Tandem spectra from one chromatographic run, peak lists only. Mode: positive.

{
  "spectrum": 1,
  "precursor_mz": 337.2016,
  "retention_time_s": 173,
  "mz": [84.0860, 107.0539, 114.0957, 120.0862, 130.0909, 136.0805, 147.1185, 206.1224, 234.1283, 319.2049],
  "y": [16, 26, 16, 16, 21, 20, 18, 100, 91, 41]
}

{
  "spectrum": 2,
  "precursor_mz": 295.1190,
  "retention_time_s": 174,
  "mz": [84.0869, 86.1026, 91.0606, 110.0769, 120.0863, 129.1075, 130.0924, 136.0676, 147.1179, 162.0463],
  "y": [23, 30, 12, 24, 27, 20, 14, 100, 10, 45]
}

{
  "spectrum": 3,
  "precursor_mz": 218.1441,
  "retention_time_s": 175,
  "mz": [70.0744, 84.0866, 86.1024, 91.0624, 103.0600, 116.0775, 118.0705, 120.0857, 144.0859, 175.1239],
  "y": [12, 14, 18, 11, 30, 16, 11, 100, 13, 19]
}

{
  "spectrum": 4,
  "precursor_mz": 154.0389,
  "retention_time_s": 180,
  "mz": [116.0551, 118.0700, 128.0545, 129.0515, 130.0695, 144.0472, 145.0562, 146.0652, 147.0705],
  "y": [6, 5, 100, 15, 5, 5, 6, 88, 7]
}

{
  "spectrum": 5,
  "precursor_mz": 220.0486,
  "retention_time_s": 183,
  "mz": [107.0543, 120.0862, 128.0549, 132.0482, 146.0653, 147.0519, 147.0669, 162.0574, 184.0104, 202.0228],
  "y": [15, 15, 33, 12, 100, 11, 11, 21, 16, 45]
}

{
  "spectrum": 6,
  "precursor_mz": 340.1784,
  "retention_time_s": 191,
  "mz": [85.0346, 86.1028, 105.0753, 116.0751, 120.0856, 133.0697, 151.0803, 199.1848, 235.1020, 340.1819],
  "y": [83, 58, 40, 35, 27, 100, 22, 27, 25, 43]
}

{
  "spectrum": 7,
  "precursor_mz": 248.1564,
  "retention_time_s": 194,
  "mz": [84.0871, 107.0545, 112.1184, 155.1233, 205.0219, 209.0439, 210.0721, 223.0326, 225.0952, 241.0417],
  "y": [17, 28, 23, 65, 27, 31, 15, 52, 100, 30]
}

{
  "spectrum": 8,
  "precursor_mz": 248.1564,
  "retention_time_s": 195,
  "mz": [84.0871, 107.0547, 112.1173, 131.0556, 155.1228, 209.0443, 210.0701, 223.0322, 225.0950, 241.0428],
  "y": [21, 27, 21, 13, 54, 15, 19, 24, 100, 14]
}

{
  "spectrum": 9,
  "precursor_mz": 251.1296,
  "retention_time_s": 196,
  "mz": [107.0549, 112.1182, 155.1222, 187.0110, 205.0218, 209.0440, 223.0319, 225.0957, 226.0982, 241.0425],
  "y": [82, 28, 37, 27, 63, 26, 100, 39, 48, 65]
}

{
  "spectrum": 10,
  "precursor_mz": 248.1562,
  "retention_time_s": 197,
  "mz": [84.0868, 91.0601, 107.0546, 112.1175, 113.0757, 131.0545, 155.1229, 210.0721, 225.0957, 226.0985],
  "y": [17, 10, 19, 25, 12, 13, 62, 19, 100, 16]
}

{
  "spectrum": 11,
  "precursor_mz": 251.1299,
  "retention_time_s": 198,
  "mz": [84.0868, 107.0546, 112.1168, 155.1230, 156.1268, 205.0230, 223.0320, 225.0947, 226.0991, 241.0435],
  "y": [45, 70, 41, 58, 38, 27, 44, 84, 100, 39]
}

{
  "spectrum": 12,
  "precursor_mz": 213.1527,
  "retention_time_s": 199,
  "mz": [79.0608, 91.0600, 93.0751, 95.0551, 105.0510, 107.0915, 133.1065, 135.1220, 136.1244, 149.1374],
  "y": [15, 7, 18, 5, 6, 15, 11, 100, 5, 7]
}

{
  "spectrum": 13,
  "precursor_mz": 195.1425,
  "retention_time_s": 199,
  "mz": [79.0602, 83.0556, 91.0606, 93.0759, 97.0713, 107.0546, 107.0906, 133.1074, 135.0499, 135.1219],
  "y": [17, 9, 16, 25, 8, 8, 22, 8, 8, 100]
}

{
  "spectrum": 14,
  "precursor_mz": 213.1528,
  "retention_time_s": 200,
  "mz": [79.0596, 91.0593, 93.0754, 95.0545, 105.0751, 107.0908, 133.1062, 135.1221, 151.1183, 195.0965],
  "y": [12, 10, 25, 6, 8, 16, 11, 100, 5, 5]
}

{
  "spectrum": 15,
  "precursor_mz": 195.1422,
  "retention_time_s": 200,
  "mz": [79.0601, 91.0603, 93.0761, 105.0752, 107.0541, 107.0911, 129.0571, 133.1061, 135.0487, 135.1222],
  "y": [24, 15, 24, 18, 17, 20, 12, 23, 22, 100]
}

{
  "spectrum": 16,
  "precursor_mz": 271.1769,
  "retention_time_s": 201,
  "mz": [84.0868, 107.0546, 112.1175, 113.0776, 135.0506, 150.0721, 155.1231, 163.0803, 165.0965, 191.0755],
  "y": [20, 100, 47, 13, 14, 51, 62, 24, 21, 40]
}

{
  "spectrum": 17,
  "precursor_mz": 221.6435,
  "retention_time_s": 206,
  "mz": [107.0544, 108.0572, 116.0548, 124.0803, 134.0657, 144.0497, 148.0435, 162.0603, 163.0640, 206.1227],
  "y": [64, 7, 7, 6, 13, 14, 5, 100, 8, 12]
}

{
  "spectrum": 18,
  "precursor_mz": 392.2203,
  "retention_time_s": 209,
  "mz": [86.1027, 98.1019, 120.0859, 155.1231, 166.0908, 171.1539, 199.1484, 200.1514, 319.1753, 320.1804],
  "y": [27, 57, 23, 13, 9, 28, 72, 9, 100, 13]
}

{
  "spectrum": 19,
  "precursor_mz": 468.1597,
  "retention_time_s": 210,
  "mz": [137.0652, 205.1378, 206.1224, 235.1484, 236.1325, 249.1058, 277.1950, 352.0768, 410.1171, 468.1598],
  "y": [4, 2, 11, 3, 13, 2, 2, 3, 2, 100]
}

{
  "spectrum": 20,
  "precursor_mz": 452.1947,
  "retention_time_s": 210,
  "mz": [86.1024, 120.0864, 157.9927, 188.0393, 215.1307, 260.0598, 273.1707, 299.1873, 300.1889, 452.1943],
  "y": [7, 8, 9, 10, 12, 16, 19, 59, 11, 100]
}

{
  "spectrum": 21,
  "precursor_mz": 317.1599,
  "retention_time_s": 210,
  "mz": [84.0876, 86.1024, 110.0787, 120.0870, 132.0841, 158.1227, 159.0957, 245.1403, 246.1416, 317.1605],
  "y": [12, 16, 14, 20, 8, 8, 15, 100, 10, 85]
}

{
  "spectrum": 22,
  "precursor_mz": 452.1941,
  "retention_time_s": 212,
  "mz": [86.1018, 120.0857, 180.1053, 188.0397, 239.1797, 260.0596, 273.1697, 299.1868, 300.1928, 452.1930],
  "y": [18, 18, 20, 14, 28, 16, 17, 56, 16, 100]
}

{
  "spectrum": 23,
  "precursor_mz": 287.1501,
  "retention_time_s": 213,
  "mz": [92.0539, 107.0544, 108.0495, 110.0774, 120.0858, 131.0919, 158.0673, 215.1293, 216.1326, 287.1507],
  "y": [6, 6, 10, 5, 4, 3, 4, 61, 5, 100]
}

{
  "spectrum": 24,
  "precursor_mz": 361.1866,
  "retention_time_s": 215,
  "mz": [110.0775, 120.0866, 121.0907, 147.1206, 166.0669, 223.1578, 289.1656, 290.1699, 291.1714, 361.1869],
  "y": [4, 12, 3, 3, 3, 3, 100, 12, 3, 81]
}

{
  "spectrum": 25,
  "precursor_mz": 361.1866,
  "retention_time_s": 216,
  "mz": [84.0859, 110.0775, 120.0863, 147.1188, 187.1116, 229.1608, 289.1658, 290.1698, 303.1786, 361.1865],
  "y": [3, 5, 7, 3, 3, 2, 100, 15, 2, 86]
}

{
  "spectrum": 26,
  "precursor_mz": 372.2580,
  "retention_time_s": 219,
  "mz": [86.1036, 110.0777, 120.0856, 147.1204, 148.0805, 149.0849, 166.0911, 167.0960, 228.0390, 303.1452],
  "y": [9, 5, 7, 6, 43, 7, 100, 11, 6, 37]
}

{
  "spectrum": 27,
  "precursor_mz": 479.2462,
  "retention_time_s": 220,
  "mz": [120.0867, 126.0268, 147.1212, 175.1169, 187.1482, 193.1272, 354.2315, 355.2339, 407.2273, 479.2447],
  "y": [18, 33, 33, 29, 30, 36, 86, 18, 18, 100]
}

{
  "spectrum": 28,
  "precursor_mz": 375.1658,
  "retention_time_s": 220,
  "mz": [86.1031, 120.0858, 150.0986, 166.0911, 172.1212, 217.1396, 229.1588, 303.1446, 304.1500, 375.1656],
  "y": [31, 38, 10, 11, 12, 10, 11, 100, 11, 80]
}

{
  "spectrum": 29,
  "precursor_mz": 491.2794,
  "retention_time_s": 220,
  "mz": [86.1018, 110.0778, 116.0770, 120.0868, 136.0817, 145.0661, 177.0596, 199.1485, 227.1428, 469.2130],
  "y": [17, 13, 11, 33, 18, 100, 13, 24, 10, 11]
}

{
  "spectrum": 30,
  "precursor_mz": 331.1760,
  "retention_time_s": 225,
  "mz": [201.1124, 243.0909, 259.1552, 260.1596, 331.1761],
  "y": [2, 2, 100, 11, 94]
}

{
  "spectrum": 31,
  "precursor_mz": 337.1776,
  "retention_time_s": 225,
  "mz": [96.0862, 120.0859, 124.0810, 136.0805, 146.0624, 152.0744, 164.0748, 165.0795, 166.0898, 182.0862],
  "y": [3, 7, 17, 34, 3, 3, 100, 9, 5, 25]
}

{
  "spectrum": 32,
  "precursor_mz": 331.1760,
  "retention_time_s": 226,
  "mz": [137.1003, 157.1063, 241.1999, 251.1860, 259.1553, 260.1580, 269.1941, 273.1710, 287.2079, 331.1761],
  "y": [3, 3, 4, 4, 100, 10, 10, 3, 5, 97]
}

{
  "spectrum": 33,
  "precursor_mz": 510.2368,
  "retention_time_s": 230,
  "mz": [188.0403, 215.1302, 260.0602, 273.1707, 331.2132, 357.2277, 358.2322, 376.1423, 434.1854, 510.2359],
  "y": [12, 15, 18, 21, 16, 43, 11, 12, 14, 100]
}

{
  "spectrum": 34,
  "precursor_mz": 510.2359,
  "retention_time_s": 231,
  "mz": [157.9932, 188.0395, 215.1296, 260.0605, 273.1713, 331.2133, 357.2280, 376.1426, 434.1831, 510.2361],
  "y": [11, 13, 19, 20, 25, 18, 54, 14, 13, 100]
}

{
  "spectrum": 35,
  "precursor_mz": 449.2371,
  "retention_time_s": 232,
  "mz": [86.1026, 120.0865, 130.0666, 159.0985, 170.0643, 180.1064, 229.1608, 377.2163, 378.2217, 449.2370],
  "y": [7, 10, 4, 11, 6, 11, 4, 100, 18, 89]
}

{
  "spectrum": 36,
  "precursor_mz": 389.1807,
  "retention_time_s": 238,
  "mz": [86.1027, 120.0868, 137.0650, 180.1071, 230.1414, 259.1564, 317.1606, 318.1633, 331.1765, 389.1808],
  "y": [4, 13, 5, 5, 4, 6, 100, 16, 5, 86]
}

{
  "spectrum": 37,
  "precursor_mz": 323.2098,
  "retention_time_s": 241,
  "mz": [59.0589, 103.0819, 105.0769, 131.0756, 133.1050, 136.0798, 147.1207, 149.0820, 160.0813, 164.0750],
  "y": [8, 20, 12, 100, 13, 10, 9, 9, 8, 19]
}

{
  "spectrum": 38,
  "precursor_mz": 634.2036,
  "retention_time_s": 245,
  "mz": [518.2276, 522.2487, 534.2222, 535.2256, 536.2368, 537.2408, 538.2371, 554.2477, 555.2523],
  "y": [3, 3, 11, 3, 100, 31, 8, 8, 3]
}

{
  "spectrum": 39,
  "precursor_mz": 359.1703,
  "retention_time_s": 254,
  "mz": [105.0749, 107.0902, 119.0909, 145.1055, 147.1228, 215.1301, 269.1299, 287.1495, 288.1535, 359.1714],
  "y": [6, 6, 9, 6, 6, 18, 6, 100, 8, 52]
}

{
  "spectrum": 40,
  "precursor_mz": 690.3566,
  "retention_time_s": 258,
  "mz": [86.1030, 110.0769, 120.0859, 199.1855, 227.1786, 443.2878, 461.2190, 536.2358, 541.3031, 552.2148],
  "y": [42, 19, 28, 100, 57, 16, 19, 27, 28, 14]
}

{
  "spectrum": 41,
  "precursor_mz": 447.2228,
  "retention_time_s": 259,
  "mz": [137.0655, 250.1476, 267.1740, 317.1607, 317.1953, 375.2009, 376.2048, 389.2168, 445.2571, 447.2221],
  "y": [8, 11, 10, 4, 9, 99, 24, 6, 5, 100]
}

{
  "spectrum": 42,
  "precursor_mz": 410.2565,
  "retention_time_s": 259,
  "mz": [85.0343, 123.0493, 147.0484, 149.0650, 177.0589, 221.1582, 249.1528, 369.0682, 387.0766, 410.2568],
  "y": [47, 95, 25, 27, 19, 27, 72, 25, 28, 100]
}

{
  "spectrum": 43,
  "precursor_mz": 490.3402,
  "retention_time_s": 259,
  "mz": [85.0347, 86.1024, 120.0856, 185.1689, 213.1641, 233.1677, 275.2051, 279.1741, 293.2146, 490.3390],
  "y": [12, 10, 11, 15, 16, 8, 8, 8, 22, 100]
}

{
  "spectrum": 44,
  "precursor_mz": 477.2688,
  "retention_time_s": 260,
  "mz": [85.0349, 126.0270, 253.1480, 347.2060, 351.1895, 405.2484, 406.2517, 407.2545, 475.2506, 477.2686],
  "y": [4, 2, 5, 2, 2, 79, 16, 2, 7, 100]
}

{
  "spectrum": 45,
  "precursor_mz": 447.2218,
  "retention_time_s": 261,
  "mz": [137.0650, 250.1491, 267.1738, 317.1947, 375.2015, 376.2042, 387.0788, 389.2164, 445.2586, 447.2228],
  "y": [12, 12, 11, 8, 97, 25, 9, 7, 7, 100]
}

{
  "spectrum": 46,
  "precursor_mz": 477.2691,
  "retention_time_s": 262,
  "mz": [85.0343, 144.1075, 253.1485, 279.2352, 405.2483, 406.2521, 407.2528, 419.2624, 475.2504, 477.2690],
  "y": [5, 2, 2, 2, 74, 15, 3, 2, 3, 100]
}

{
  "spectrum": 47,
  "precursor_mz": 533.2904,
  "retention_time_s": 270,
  "mz": [85.0348, 126.0273, 144.1068, 211.1528, 247.1730, 372.1875, 407.2929, 408.2775, 409.2810, 533.2911],
  "y": [11, 33, 12, 9, 24, 8, 13, 63, 18, 100]
}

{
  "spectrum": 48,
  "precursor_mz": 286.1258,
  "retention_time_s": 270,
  "mz": [85.0346, 144.1071, 145.1069, 147.1218, 162.1174, 163.9737, 181.9840, 199.9940, 218.0040, 240.9957],
  "y": [51, 11, 11, 13, 24, 34, 86, 100, 23, 15]
}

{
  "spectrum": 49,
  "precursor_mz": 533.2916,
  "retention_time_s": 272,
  "mz": [85.0340, 126.0273, 144.1072, 247.1733, 372.1882, 407.2935, 408.2776, 409.2811, 483.3593, 533.2919],
  "y": [13, 35, 15, 22, 9, 12, 64, 19, 8, 100]
}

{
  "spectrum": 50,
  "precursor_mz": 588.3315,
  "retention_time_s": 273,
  "mz": [199.1856, 343.1686, 344.1737, 466.2354, 467.2435, 468.2510],
  "y": [2, 100, 24, 8, 6, 3]
}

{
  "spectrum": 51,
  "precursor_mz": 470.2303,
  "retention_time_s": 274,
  "mz": [156.0816, 180.1065, 225.1644, 287.1429, 345.1483, 346.1524, 347.1625, 351.1895, 412.2253, 468.3068],
  "y": [11, 11, 7, 25, 100, 29, 32, 8, 11, 14]
}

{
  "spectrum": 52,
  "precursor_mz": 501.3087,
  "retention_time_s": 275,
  "mz": [98.1022, 116.0756, 126.0272, 132.0855, 134.1014, 217.1745, 229.1609, 245.1686, 246.1718, 273.1631],
  "y": [29, 17, 13, 12, 16, 61, 13, 100, 19, 50]
}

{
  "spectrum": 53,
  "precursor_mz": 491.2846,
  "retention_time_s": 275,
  "mz": [159.1216, 209.1368, 351.1864, 361.2220, 369.1990, 419.2642, 420.2671, 421.2710, 489.3225, 491.2850],
  "y": [1, 2, 2, 1, 2, 68, 17, 3, 4, 100]
}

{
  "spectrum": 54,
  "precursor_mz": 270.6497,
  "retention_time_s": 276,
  "mz": [91.0608, 93.0757, 105.0749, 107.0894, 133.1058, 153.0244, 159.1217, 215.0731, 223.1243, 243.0671],
  "y": [72, 56, 91, 69, 73, 94, 100, 72, 73, 69]
}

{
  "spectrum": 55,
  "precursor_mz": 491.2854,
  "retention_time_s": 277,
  "mz": [351.1883, 369.1976, 419.2644, 420.2676, 421.2699, 489.3136, 491.2851],
  "y": [2, 2, 79, 19, 3, 2, 100]
}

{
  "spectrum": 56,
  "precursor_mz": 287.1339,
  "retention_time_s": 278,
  "mz": [85.0345, 95.0927, 103.0445, 144.1057, 162.1176, 163.9733, 181.9847, 199.9940, 218.0055, 254.0042],
  "y": [39, 7, 12, 18, 56, 47, 100, 88, 19, 7]
}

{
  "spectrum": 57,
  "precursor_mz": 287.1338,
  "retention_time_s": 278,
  "mz": [81.0761, 85.0340, 131.0902, 144.1066, 162.1176, 163.9740, 181.9842, 199.9943, 203.1055, 218.0056],
  "y": [13, 46, 13, 22, 53, 37, 86, 100, 20, 21]
}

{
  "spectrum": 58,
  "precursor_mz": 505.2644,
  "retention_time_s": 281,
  "mz": [353.2516, 355.2665, 371.2600, 372.2640, 411.2527, 429.2635, 433.2439, 434.2465, 503.3021, 505.2642],
  "y": [18, 21, 48, 13, 63, 23, 72, 17, 10, 100]
}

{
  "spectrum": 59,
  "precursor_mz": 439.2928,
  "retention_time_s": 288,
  "mz": [85.0347, 103.0810, 123.0496, 131.0754, 144.1057, 163.0800, 249.1895, 277.1837, 379.2133, 439.2915],
  "y": [57, 18, 85, 100, 14, 12, 25, 82, 17, 27]
}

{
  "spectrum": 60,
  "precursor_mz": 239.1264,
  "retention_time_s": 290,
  "mz": [115.0116, 125.0592, 133.0232, 134.0636, 145.0756, 154.0806, 174.0953, 191.0634, 203.1152, 209.0743],
  "y": [23, 20, 29, 37, 24, 100, 68, 42, 29, 20]
}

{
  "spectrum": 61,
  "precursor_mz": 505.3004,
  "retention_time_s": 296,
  "mz": [133.1070, 200.0952, 355.2657, 373.2761, 433.2797, 434.2842, 447.2957, 448.2961, 503.2902, 505.3001],
  "y": [1, 1, 4, 2, 33, 8, 9, 2, 3, 100]
}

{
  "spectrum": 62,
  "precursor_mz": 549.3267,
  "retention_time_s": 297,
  "mz": [381.3166, 399.3282, 430.3072, 455.3142, 477.3057, 478.3099, 491.3251, 546.3505, 547.3609, 549.3265],
  "y": [6, 3, 2, 4, 31, 8, 2, 1, 6, 100]
}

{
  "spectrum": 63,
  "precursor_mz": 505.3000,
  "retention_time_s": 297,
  "mz": [147.1219, 159.1220, 355.2663, 433.2793, 434.2815, 447.2938, 448.2965, 502.3062, 503.2936, 505.3007],
  "y": [1, 2, 4, 19, 4, 12, 2, 1, 3, 100]
}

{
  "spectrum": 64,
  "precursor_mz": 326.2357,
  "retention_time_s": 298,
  "mz": [86.1019, 93.0764, 107.0904, 131.0909, 132.1075, 133.1063, 135.1223, 149.1375, 159.1208, 177.1317],
  "y": [100, 49, 35, 34, 70, 85, 43, 44, 40, 37]
}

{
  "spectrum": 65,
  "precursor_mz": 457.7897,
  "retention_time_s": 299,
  "mz": [85.0355, 131.0745, 147.1227, 149.1010, 159.1220, 355.2670, 389.2537, 390.2583, 431.2642, 447.2445],
  "y": [7, 9, 3, 14, 5, 7, 100, 11, 4, 5]
}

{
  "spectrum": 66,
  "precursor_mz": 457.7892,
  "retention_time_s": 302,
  "mz": [131.0742, 147.1218, 149.1017, 159.1220, 355.2652, 356.2722, 389.2541, 390.2591, 445.2239, 447.2428],
  "y": [8, 7, 20, 7, 16, 6, 100, 9, 7, 10]
}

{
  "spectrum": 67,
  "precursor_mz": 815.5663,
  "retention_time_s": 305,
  "mz": [335.2403, 353.2505, 354.2540, 355.2659, 356.2696, 371.2610, 372.2638, 373.2764, 374.2801, 389.2715],
  "y": [23, 100, 28, 90, 23, 52, 15, 69, 18, 48]
}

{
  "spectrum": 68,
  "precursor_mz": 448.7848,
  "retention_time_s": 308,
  "mz": [159.1222, 355.2677, 356.2701, 373.2770, 411.2246, 429.2328, 430.2381, 445.2270, 446.2789, 447.2446],
  "y": [13, 26, 10, 6, 6, 29, 10, 10, 8, 100]
}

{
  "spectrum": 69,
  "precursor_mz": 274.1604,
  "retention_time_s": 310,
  "mz": [105.0735, 107.0914, 133.1061, 145.1058, 159.1220, 196.1007, 206.1187, 215.1236, 224.1288, 233.1360],
  "y": [20, 21, 20, 21, 27, 23, 27, 100, 69, 23]
}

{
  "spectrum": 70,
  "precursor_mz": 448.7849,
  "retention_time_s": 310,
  "mz": [147.1214, 159.1212, 161.1370, 355.2658, 373.2765, 411.2239, 429.2341, 430.2373, 446.2744, 447.2440],
  "y": [8, 14, 8, 31, 8, 9, 36, 9, 10, 100]
}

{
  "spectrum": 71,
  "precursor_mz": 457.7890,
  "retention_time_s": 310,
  "mz": [147.1206, 149.1001, 159.1216, 274.1431, 337.1797, 355.2654, 389.2529, 427.1978, 445.2060, 447.2437],
  "y": [11, 16, 17, 10, 31, 13, 100, 11, 14, 15]
}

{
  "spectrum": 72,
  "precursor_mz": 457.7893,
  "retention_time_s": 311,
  "mz": [107.0899, 149.1006, 159.1225, 274.1480, 337.1789, 355.2694, 389.2542, 390.2560, 445.2078, 447.2400],
  "y": [12, 23, 14, 16, 19, 22, 100, 15, 16, 15]
}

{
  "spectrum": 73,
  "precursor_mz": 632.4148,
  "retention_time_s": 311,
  "mz": [337.2549, 355.2661, 356.2706, 373.2764, 429.2344, 447.2442, 448.2464, 465.2546, 466.2578, 632.4146],
  "y": [7, 44, 12, 16, 11, 36, 11, 19, 7, 100]
}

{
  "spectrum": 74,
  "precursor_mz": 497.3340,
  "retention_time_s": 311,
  "mz": [103.0801, 131.0756, 132.0792, 149.1009, 189.1288, 337.2541, 447.2454, 448.2497, 465.2545, 466.3172],
  "y": [27, 100, 12, 26, 13, 7, 13, 9, 9, 8]
}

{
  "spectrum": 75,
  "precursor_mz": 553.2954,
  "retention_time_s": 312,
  "mz": [85.0346, 122.0326, 130.0902, 131.0916, 144.1069, 145.1072, 274.1157, 331.1941, 424.2564, 553.2957],
  "y": [21, 7, 14, 6, 15, 8, 9, 19, 6, 100]
}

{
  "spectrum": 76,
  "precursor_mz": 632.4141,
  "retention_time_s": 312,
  "mz": [355.2664, 356.2692, 373.2758, 429.2334, 445.2296, 447.2447, 448.2492, 463.2375, 465.2542, 632.4143],
  "y": [71, 20, 23, 18, 11, 49, 16, 12, 30, 100]
}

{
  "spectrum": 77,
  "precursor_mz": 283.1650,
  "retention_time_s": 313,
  "mz": [95.0909, 105.0762, 133.1065, 159.1221, 197.1101, 203.1068, 206.1186, 215.1241, 224.1291, 233.1342],
  "y": [18, 12, 13, 21, 14, 12, 35, 78, 100, 29]
}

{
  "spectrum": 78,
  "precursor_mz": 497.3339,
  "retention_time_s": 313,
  "mz": [103.0815, 131.0758, 149.1012, 159.1209, 175.1172, 189.1319, 203.1443, 355.2673, 383.2945, 465.2527],
  "y": [24, 100, 99, 17, 15, 54, 17, 19, 16, 16]
}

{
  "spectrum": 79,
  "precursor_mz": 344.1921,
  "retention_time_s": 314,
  "mz": [139.0252, 155.1483, 187.0409, 222.1901, 223.1742, 239.1507, 240.1554, 240.1991, 280.1781, 344.1907],
  "y": [16, 13, 14, 43, 9, 100, 17, 14, 9, 11]
}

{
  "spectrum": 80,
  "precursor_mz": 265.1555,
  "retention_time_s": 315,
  "mz": [133.1066, 145.1061, 159.1209, 200.1192, 205.1079, 206.1183, 215.1236, 223.1216, 224.1295, 233.1328],
  "y": [23, 30, 37, 23, 24, 44, 53, 44, 100, 25]
}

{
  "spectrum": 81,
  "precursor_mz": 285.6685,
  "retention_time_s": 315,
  "mz": [95.0912, 147.1227, 159.1221, 196.0977, 197.1127, 200.1184, 206.1190, 215.1239, 224.1288, 233.1342],
  "y": [12, 11, 17, 13, 12, 15, 35, 80, 100, 37]
}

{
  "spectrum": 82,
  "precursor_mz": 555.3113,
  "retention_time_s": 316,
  "mz": [85.0346, 119.0910, 122.0323, 130.0552, 144.1069, 164.0423, 189.1682, 333.2092, 553.2958, 555.3116],
  "y": [10, 8, 7, 18, 12, 6, 16, 12, 9, 100]
}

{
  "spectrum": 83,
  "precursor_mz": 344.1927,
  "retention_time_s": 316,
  "mz": [107.0914, 119.0896, 135.1212, 139.0265, 145.1052, 155.1481, 171.1243, 187.0422, 222.1884, 239.1496],
  "y": [10, 14, 9, 13, 9, 11, 9, 21, 33, 100]
}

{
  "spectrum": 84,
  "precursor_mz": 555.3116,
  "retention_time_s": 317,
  "mz": [85.0348, 119.0910, 122.0324, 130.0552, 133.1063, 144.1071, 189.1689, 333.2091, 553.2974, 555.3120],
  "y": [14, 10, 8, 19, 7, 14, 18, 12, 8, 100]
}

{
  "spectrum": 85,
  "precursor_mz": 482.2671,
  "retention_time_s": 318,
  "mz": [158.1021, 169.1378, 176.1120, 188.1487, 245.1690, 289.1947, 317.1856, 335.1926, 335.2398, 353.2032],
  "y": [39, 22, 100, 42, 25, 98, 21, 62, 25, 40]
}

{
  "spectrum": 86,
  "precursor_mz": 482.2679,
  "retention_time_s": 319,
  "mz": [158.1006, 162.1171, 169.1381, 176.1116, 188.1485, 289.1946, 290.1996, 317.1842, 335.1925, 353.2030],
  "y": [35, 27, 23, 100, 37, 82, 23, 28, 94, 56]
}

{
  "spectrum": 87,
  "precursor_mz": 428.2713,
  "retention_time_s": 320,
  "mz": [145.1057, 147.1222, 159.1218, 161.1374, 213.1688, 247.1724, 355.2662, 356.2699, 373.2758, 411.2228],
  "y": [9, 15, 13, 13, 9, 14, 100, 26, 28, 15]
}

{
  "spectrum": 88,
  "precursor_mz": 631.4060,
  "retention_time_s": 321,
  "mz": [355.2664, 356.2697, 373.2768, 374.2796, 428.2715, 429.2338, 447.2439, 465.2543, 466.2574, 483.2639],
  "y": [100, 24, 33, 7, 7, 6, 25, 52, 13, 12]
}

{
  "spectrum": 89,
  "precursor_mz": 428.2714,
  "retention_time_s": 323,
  "mz": [147.1214, 159.1219, 199.1524, 213.1680, 245.1581, 355.2664, 356.2697, 373.2768, 411.2241, 412.2267],
  "y": [5, 6, 6, 7, 6, 100, 26, 8, 16, 5]
}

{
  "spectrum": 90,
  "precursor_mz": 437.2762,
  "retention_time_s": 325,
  "mz": [147.1222, 204.1798, 213.1664, 267.2116, 355.2660, 356.2707, 407.1708, 409.1852, 410.1911, 427.1940],
  "y": [14, 20, 12, 12, 100, 33, 18, 38, 13, 34]
}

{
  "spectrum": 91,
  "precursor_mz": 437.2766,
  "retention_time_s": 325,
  "mz": [145.1071, 147.1217, 149.0992, 161.1364, 254.2086, 355.2665, 356.2717, 407.1716, 409.1838, 427.1966],
  "y": [9, 16, 15, 9, 9, 100, 25, 12, 34, 24]
}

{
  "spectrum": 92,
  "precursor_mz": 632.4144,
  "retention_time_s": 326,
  "mz": [355.2664, 356.2699, 373.2765, 374.2805, 429.2346, 447.2444, 448.2469, 465.2544, 466.2590, 483.2657],
  "y": [100, 29, 19, 6, 4, 22, 6, 50, 14, 9]
}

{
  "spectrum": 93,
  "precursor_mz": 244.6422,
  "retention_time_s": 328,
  "mz": [97.9731, 105.0756, 107.0911, 159.1216, 169.0748, 170.0830, 197.1112, 206.1180, 215.1245, 224.1291],
  "y": [39, 44, 35, 31, 32, 66, 35, 41, 37, 100]
}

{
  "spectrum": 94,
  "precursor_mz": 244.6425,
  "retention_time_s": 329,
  "mz": [97.9729, 105.0757, 107.0910, 131.0905, 169.0747, 170.0832, 203.0651, 206.1187, 215.1237, 224.1292],
  "y": [41, 46, 45, 30, 29, 58, 35, 49, 34, 100]
}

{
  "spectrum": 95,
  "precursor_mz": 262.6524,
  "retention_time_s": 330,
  "mz": [105.0757, 107.0913, 145.1058, 159.1221, 169.0744, 170.0822, 206.1175, 215.1255, 224.1292, 233.1345],
  "y": [24, 20, 17, 18, 20, 28, 28, 28, 100, 31]
}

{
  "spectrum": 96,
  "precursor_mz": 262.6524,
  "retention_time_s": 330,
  "mz": [105.0748, 107.0907, 159.1207, 170.0833, 183.0926, 197.1109, 206.1191, 215.1227, 224.1293, 233.1341],
  "y": [20, 24, 21, 29, 22, 19, 36, 39, 100, 35]
}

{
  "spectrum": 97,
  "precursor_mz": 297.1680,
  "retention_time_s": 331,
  "mz": [123.0484, 133.0572, 134.0639, 145.0732, 154.0813, 174.0961, 191.0645, 203.1160, 232.1365, 249.1027],
  "y": [48, 23, 14, 17, 47, 77, 24, 100, 15, 17]
}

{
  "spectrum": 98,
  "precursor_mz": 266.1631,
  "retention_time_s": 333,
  "mz": [105.0752, 107.0906, 131.0914, 170.0830, 177.0905, 196.0978, 206.1195, 215.1243, 224.1291, 233.1337],
  "y": [20, 19, 19, 33, 16, 17, 24, 36, 100, 46]
}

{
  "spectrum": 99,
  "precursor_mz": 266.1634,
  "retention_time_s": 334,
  "mz": [81.0754, 105.0753, 107.0915, 169.0748, 170.0828, 177.0887, 206.1186, 215.1244, 224.1292, 233.1340],
  "y": [22, 22, 22, 26, 47, 20, 28, 45, 100, 40]
}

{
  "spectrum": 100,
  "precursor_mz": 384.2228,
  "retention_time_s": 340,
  "mz": [95.0904, 119.0912, 133.1064, 145.1068, 147.1222, 161.1371, 189.1693, 213.1674, 352.3260, 369.2833],
  "y": [33, 38, 37, 41, 35, 41, 36, 33, 35, 100]
}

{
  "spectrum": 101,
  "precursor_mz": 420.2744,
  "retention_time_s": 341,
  "mz": [107.0921, 133.1065, 135.1229, 147.1220, 149.1000, 159.1223, 161.1372, 355.2650, 357.2796, 411.2236],
  "y": [77, 58, 98, 98, 79, 68, 83, 92, 100, 94]
}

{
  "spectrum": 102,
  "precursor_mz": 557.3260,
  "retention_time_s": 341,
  "mz": [85.0342, 122.0313, 130.0903, 131.0754, 144.1068, 333.2076, 335.2249, 336.2285, 555.3130, 557.3270],
  "y": [25, 10, 16, 7, 18, 10, 37, 11, 51, 100]
}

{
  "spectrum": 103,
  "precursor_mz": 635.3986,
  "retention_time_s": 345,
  "mz": [337.2379, 536.2352, 563.3775, 564.3812, 565.3842, 635.3984],
  "y": [1, 1, 19, 6, 1, 100]
}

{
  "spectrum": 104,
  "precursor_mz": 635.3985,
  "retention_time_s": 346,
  "mz": [563.3778, 564.3812, 565.3852, 635.3989],
  "y": [23, 7, 1, 100]
}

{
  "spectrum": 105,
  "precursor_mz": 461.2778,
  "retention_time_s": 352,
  "mz": [85.0332, 107.0903, 149.1012, 189.1323, 425.2654, 441.3371, 447.2434, 458.3474, 459.3481, 461.2741],
  "y": [17, 12, 28, 12, 14, 12, 14, 26, 100, 55]
}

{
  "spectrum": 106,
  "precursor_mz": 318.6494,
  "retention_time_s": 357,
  "mz": [119.0904, 145.1073, 204.0012, 220.0324, 222.0117, 238.0419, 246.0132, 256.0524, 264.0209, 282.0324],
  "y": [14, 14, 27, 13, 42, 25, 21, 29, 30, 100]
}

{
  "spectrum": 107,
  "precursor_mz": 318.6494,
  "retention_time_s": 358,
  "mz": [145.1065, 147.1212, 204.0002, 210.0476, 220.0332, 222.0106, 238.0418, 256.0520, 264.0225, 282.0327],
  "y": [18, 13, 19, 24, 17, 22, 24, 26, 38, 100]
}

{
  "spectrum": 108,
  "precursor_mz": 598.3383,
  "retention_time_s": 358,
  "mz": [146.0651, 162.0599, 163.0626, 190.0543, 208.0649, 209.0694, 297.1265, 311.1425, 355.2663, 356.2695],
  "y": [34, 100, 9, 54, 77, 11, 10, 8, 73, 21]
}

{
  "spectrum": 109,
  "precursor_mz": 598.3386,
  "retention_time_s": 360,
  "mz": [146.0650, 162.0598, 163.0641, 190.0549, 208.0649, 209.0678, 297.1258, 311.1429, 355.2663, 356.2704],
  "y": [25, 100, 10, 45, 75, 12, 12, 11, 69, 19]
}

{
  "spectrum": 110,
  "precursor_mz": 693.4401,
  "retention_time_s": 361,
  "mz": [621.4202, 622.4251, 623.4277, 693.4410],
  "y": [12, 4, 1, 100]
}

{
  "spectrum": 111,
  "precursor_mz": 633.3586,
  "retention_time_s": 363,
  "mz": [85.0347, 119.0904, 130.0910, 131.0903, 144.1069, 164.0415, 274.1147, 411.2555, 563.3788, 633.3579],
  "y": [9, 4, 9, 5, 8, 4, 5, 6, 9, 100]
}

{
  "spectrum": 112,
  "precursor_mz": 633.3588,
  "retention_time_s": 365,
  "mz": [85.0345, 130.0911, 144.1068, 274.1145, 357.2812, 374.2248, 411.2554, 449.2553, 563.3763, 633.3583],
  "y": [7, 9, 11, 5, 16, 7, 7, 6, 16, 100]
}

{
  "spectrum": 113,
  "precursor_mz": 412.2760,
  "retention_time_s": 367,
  "mz": [95.0914, 109.1068, 135.1220, 147.1223, 161.1374, 215.1838, 247.1723, 357.2814, 358.2851, 395.2261],
  "y": [10, 10, 14, 13, 15, 12, 13, 100, 26, 12]
}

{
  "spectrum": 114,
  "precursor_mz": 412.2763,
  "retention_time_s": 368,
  "mz": [95.0910, 109.1067, 133.1063, 135.1214, 149.1367, 161.1368, 215.1834, 357.2819, 358.2848, 395.2299],
  "y": [14, 12, 11, 13, 12, 13, 18, 100, 26, 13]
}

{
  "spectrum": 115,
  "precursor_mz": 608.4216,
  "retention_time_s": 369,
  "mz": [357.2818, 358.2851, 413.2385, 431.2490, 432.2523, 447.2447, 449.2596, 450.2642, 467.2702, 468.2746],
  "y": [100, 29, 4, 18, 6, 9, 44, 12, 19, 5]
}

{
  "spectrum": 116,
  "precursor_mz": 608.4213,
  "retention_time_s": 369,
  "mz": [357.2815, 358.2848, 413.2384, 431.2492, 432.2529, 447.2444, 449.2595, 450.2626, 467.2703, 468.2723],
  "y": [100, 27, 4, 19, 5, 11, 45, 12, 18, 5]
}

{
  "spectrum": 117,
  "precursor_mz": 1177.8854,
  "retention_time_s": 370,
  "mz": [339.2713, 357.2820, 358.2851, 359.2890, 375.2924, 376.2959, 767.5842, 785.5940, 786.5967],
  "y": [5, 100, 25, 4, 18, 5, 2, 13, 7]
}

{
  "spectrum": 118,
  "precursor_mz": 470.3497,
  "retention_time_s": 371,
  "mz": [85.0344, 121.1062, 135.1220, 144.1063, 259.2101, 277.2193, 278.2249, 361.2405, 379.2517, 470.3499],
  "y": [31, 11, 11, 9, 7, 33, 6, 8, 9, 100]
}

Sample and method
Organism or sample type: Mus musculus
Mass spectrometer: impact
Sample: health: Chagas disease (infected); method: LC-MS C18 positive ESI, maXis Impact; infection phase: post; time: day 21 post-infection; latitude and longitude as deposited: 32.84 N, 117.26 W; extract: 50% methanol; material: feces; treatment: Trypanosoma cruzi infection (CL+Luc)
Keywords: Chagas, fecal, Trypanosoma cruzi
